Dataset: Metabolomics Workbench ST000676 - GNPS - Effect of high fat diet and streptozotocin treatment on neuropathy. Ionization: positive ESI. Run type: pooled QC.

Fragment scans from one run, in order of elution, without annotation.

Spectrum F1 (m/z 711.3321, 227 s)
mz = np.array([59.062, 266.976, 413.257, 537.028, 538.013, 563.228, 600.018, 651.324, 651.363, 711.336])
intensity = np.array([5, 7, 6, 3, 4, 3, 4, 3, 7, 100])

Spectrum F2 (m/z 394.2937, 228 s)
mz = np.array([116.143, 149.023, 150.026, 151.028, 152.031, 168.037, 169.040, 281.168, 377.322, 394.298])
intensity = np.array([5, 26, 31, 43, 14, 5, 5, 5, 7, 100])

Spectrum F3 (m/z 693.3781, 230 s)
mz = np.array([59.063, 301.140, 302.144, 303.149, 413.268, 414.269, 415.271, 578.525, 676.511, 693.388])
intensity = np.array([2, 8, 9, 4, 15, 27, 25, 9, 1, 100])

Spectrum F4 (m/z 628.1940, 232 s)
mz = np.array([223.063, 266.998, 281.051, 341.018, 355.070, 371.101, 429.087, 445.120, 593.155, 628.194])
intensity = np.array([25, 17, 18, 17, 85, 100, 17, 31, 10, 68])

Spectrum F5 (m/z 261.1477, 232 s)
mz = np.array([98.976, 99.980, 140.003, 141.003, 141.008, 158.995, 159.035, 159.997, 160.034, 244.210])
intensity = np.array([100, 42, 79, 20, 26, 74, 49, 28, 70, 35])

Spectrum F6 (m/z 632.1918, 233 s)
mz = np.array([357.070, 358.070, 359.069, 372.105, 373.100, 374.097, 375.098, 447.120, 449.115, 632.191])
intensity = np.array([32, 14, 19, 9, 40, 20, 25, 12, 15, 100])

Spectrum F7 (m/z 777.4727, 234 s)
mz = np.array([163.111, 179.106, 217.157, 219.174, 468.216, 524.277, 648.326, 704.391, 742.425, 777.484])
intensity = np.array([5, 8, 5, 38, 5, 12, 37, 17, 5, 100])

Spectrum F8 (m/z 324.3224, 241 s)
mz = np.array([86.098, 149.023, 205.085, 279.094, 279.159, 307.258, 324.326])
intensity = np.array([2, 49, 22, 3, 47, 1, 100])

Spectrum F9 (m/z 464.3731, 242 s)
mz = np.array([74.097, 343.023, 355.060, 383.331, 429.080, 429.103, 431.096, 447.120, 447.272, 464.376])
intensity = np.array([43, 1, 1, 2, 1, 1, 2, 1, 1, 100])

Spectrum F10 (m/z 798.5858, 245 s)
mz = np.array([113.132, 149.023, 167.034, 261.148, 279.160, 391.283, 408.313, 798.589])
intensity = np.array([2, 15, 5, 4, 7, 100, 5, 24])

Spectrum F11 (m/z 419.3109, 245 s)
mz = np.array([127.149, 149.022, 251.248, 275.168, 365.315, 383.334, 384.315, 401.332, 401.353, 419.314])
intensity = np.array([21, 59, 26, 27, 52, 100, 27, 21, 22, 92])

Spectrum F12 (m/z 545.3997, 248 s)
mz = np.array([149.074, 261.126, 267.268, 338.303, 415.336, 504.221, 527.387, 545.393])
intensity = np.array([8, 2, 3, 19, 100, 3, 52, 62])

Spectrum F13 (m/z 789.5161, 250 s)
mz = np.array([184.073, 185.074, 219.174, 399.216, 413.267, 429.238, 603.539, 604.535, 729.282, 789.514])
intensity = np.array([4, 1, 2, 1, 1, 1, 1, 10, 1, 100])

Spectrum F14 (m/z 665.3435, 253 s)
mz = np.array([119.085, 133.065, 235.146, 237.164, 279.123, 429.184, 441.184, 531.280, 545.258, 665.347])
intensity = np.array([13, 10, 4, 15, 4, 4, 4, 6, 4, 100])

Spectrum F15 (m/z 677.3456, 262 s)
mz = np.array([59.063, 287.162, 556.256, 558.173, 579.504, 579.535, 617.173, 617.206, 617.246, 617.469])
intensity = np.array([64, 33, 20, 15, 16, 71, 100, 29, 27, 21])

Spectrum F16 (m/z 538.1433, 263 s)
mz = np.array([207.031, 223.063, 281.050, 297.083, 299.062, 397.370, 503.112, 520.373, 521.117, 538.144])
intensity = np.array([36, 100, 85, 14, 22, 13, 8, 7, 46, 48])

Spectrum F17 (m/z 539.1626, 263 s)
mz = np.array([207.032, 208.031, 223.063, 224.064, 281.051, 282.052, 299.060, 300.062, 504.109, 522.118])
intensity = np.array([39, 21, 100, 68, 64, 82, 19, 17, 20, 85])

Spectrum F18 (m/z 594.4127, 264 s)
mz = np.array([119.087, 184.072, 316.207, 439.283, 443.319, 457.293, 487.054, 497.102, 577.386, 577.450])
intensity = np.array([35, 3, 3, 4, 9, 8, 10, 3, 100, 3])

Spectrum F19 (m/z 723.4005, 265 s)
mz = np.array([59.061, 115.111, 117.087, 173.153, 233.174, 289.240, 405.326, 714.539, 715.054, 723.401])
intensity = np.array([5, 3, 3, 14, 4, 4, 5, 11, 3, 100])

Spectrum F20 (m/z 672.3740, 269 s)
mz = np.array([393.302, 394.305, 399.252, 475.009, 547.033, 637.480, 655.322, 655.351, 655.441, 672.380])
intensity = np.array([3, 1, 2, 2, 2, 2, 4, 3, 2, 100])

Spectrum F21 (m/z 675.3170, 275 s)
mz = np.array([303.303, 321.314, 338.341, 675.317])
intensity = np.array([2, 3, 36, 100])

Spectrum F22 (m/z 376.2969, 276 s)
mz = np.array([71.088, 256.966, 285.277, 316.009, 341.271, 341.296, 341.312, 359.315, 374.265, 376.292])
intensity = np.array([5, 5, 4, 6, 4, 7, 22, 25, 5, 100])

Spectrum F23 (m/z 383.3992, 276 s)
mz = np.array([81.071, 95.083, 157.101, 300.211, 301.141, 309.303, 323.085, 338.349, 351.285, 365.313])
intensity = np.array([3, 3, 3, 5, 100, 3, 4, 3, 3, 3])

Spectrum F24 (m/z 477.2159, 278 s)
mz = np.array([215.142, 223.052, 243.174, 271.206, 279.114, 305.034, 335.177, 361.097, 417.159, 477.220])
intensity = np.array([9, 13, 4, 18, 26, 13, 49, 36, 100, 7])

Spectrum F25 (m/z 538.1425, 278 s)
mz = np.array([207.033, 223.063, 281.052, 297.081, 299.065, 400.983, 415.038, 503.107, 521.120, 538.145])
intensity = np.array([20, 57, 93, 17, 14, 8, 7, 28, 100, 54])

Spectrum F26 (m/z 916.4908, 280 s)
mz = np.array([509.188, 565.249, 621.310, 638.337, 916.493])
intensity = np.array([5, 9, 100, 65, 14])

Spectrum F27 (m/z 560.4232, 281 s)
mz = np.array([88.111, 355.285, 383.314, 525.416, 560.427])
intensity = np.array([13, 3, 1, 5, 100])

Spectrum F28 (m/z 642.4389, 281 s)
mz = np.array([239.234, 385.295, 487.343, 505.351, 512.191, 513.196, 569.256, 624.315, 625.320, 625.414])
intensity = np.array([3, 10, 4, 14, 8, 11, 11, 6, 100, 12])

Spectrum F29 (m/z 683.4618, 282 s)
mz = np.array([454.124, 455.126, 509.185, 510.187, 511.189, 566.245, 567.251, 621.308, 622.313, 623.315])
intensity = np.array([3, 3, 3, 11, 17, 7, 18, 4, 20, 100])

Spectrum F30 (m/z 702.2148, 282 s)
mz = np.array([223.062, 281.050, 341.017, 355.070, 371.102, 429.087, 445.119, 644.295, 667.174, 702.214])
intensity = np.array([13, 15, 25, 55, 56, 41, 40, 12, 14, 100])
